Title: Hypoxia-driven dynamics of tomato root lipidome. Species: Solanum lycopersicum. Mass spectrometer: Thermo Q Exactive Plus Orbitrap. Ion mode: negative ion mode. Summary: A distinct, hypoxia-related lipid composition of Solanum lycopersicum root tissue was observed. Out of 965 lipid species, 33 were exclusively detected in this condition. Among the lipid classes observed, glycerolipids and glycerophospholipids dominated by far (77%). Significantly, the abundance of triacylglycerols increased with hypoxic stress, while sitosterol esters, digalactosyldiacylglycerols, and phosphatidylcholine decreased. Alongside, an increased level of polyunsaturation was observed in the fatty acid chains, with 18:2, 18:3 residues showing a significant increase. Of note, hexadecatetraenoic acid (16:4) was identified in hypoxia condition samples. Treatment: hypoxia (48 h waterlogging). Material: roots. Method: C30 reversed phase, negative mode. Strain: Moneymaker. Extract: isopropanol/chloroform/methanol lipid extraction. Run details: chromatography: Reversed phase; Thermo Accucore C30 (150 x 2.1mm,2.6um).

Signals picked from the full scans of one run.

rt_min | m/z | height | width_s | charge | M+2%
6.31 | 417.8760 | 4.9e5 | 59 | - | -
6.31 | 471.3329 | 1.4e5 | 25 | 1 | -
6.31 | 762.4355 | 9.0e4 | 10 | - | -
6.31 | 438.1717 | 8.4e4 | 18 | 1 | -
6.34 | 214.9088 | 6.9e4 | 59 | - | -
6.36 | 115.9153 | 1.6e5 | 50 | - | -
6.39 | 213.9102 | 2.1e5 | 56 | - | -
6.39 | 115.9155 | 1.5e5 | 38 | - | -
6.39 | 293.8699 | 9.0e4 | 47 | 1 | -
6.39 | 415.8815 | 9.0e4 | 48 | - | -
6.39 | 305.8969 | 6.4e4 | 48 | - | -
6.39 | 179.8915 | 5.6e4 | 55 | - | -
6.42 | 116.9236 | 1.2e5 | 26 | - | -
6.42 | 144.9168 | 9.5e4 | 21 | - | -
6.42 | 193.9308 | 8.6e4 | 131 | - | -
6.42 | 405.2685 | 6.1e4 | 8 | - | -
6.44 | 213.9181 | 9.6e4 | 47 | - | -
6.47 | 257.9085 | 2.1e5 | 45 | - | -
6.47 | 327.2908 | 5.9e4 | 9 | - | -
6.49 | 299.2594 | 1.2e5 | 22 | 1 | -
6.49 | 144.9282 | 9.8e4 | 17 | - | -
6.49 | 419.8756 | 7.5e4 | 45 | - | -
6.54 | 115.8786 | 1.5e5 | 44 | - | -
6.54 | 211.0794 | 8.0e4 | 18 | - | -
6.59 | 158.9669 | 1.7e5 | 9 | - | -
6.59 | 384.1613 | 8.6e4 | 21 | - | -
6.59 | 468.1434 | 6.7e4 | 18 | - | -
6.62 | 113.0240 | 7.2e4 | 10 | - | -
6.62 | 512.9857 | 6.6e4 | 22 | - | -
6.64 | 401.1585 | 5.6e5 | 19 | 1 | 9
6.64 | 112.9801 | 1.4e5 | 27 | - | -
6.67 | 176.9124 | 1.5e5 | 14 | - | -
6.67 | 314.8611 | 7.6e4 | 38 | - | -
6.67 | 546.9467 | 5.2e4 | 24 | - | -
6.70 | 501.3142 | 2.4e5 | 19 | 1 | 13
6.70 | 158.9689 | 2.3e5 | 27 | - | -
6.70 | 114.9886 | 1.2e5 | 53 | - | -
6.70 | 579.2618 | 5.4e4 | 16 | - | -
6.72 | 159.0392 | 2.1e5 | 13 | - | -
6.72 | 188.8870 | 8.3e4 | 21 | - | -
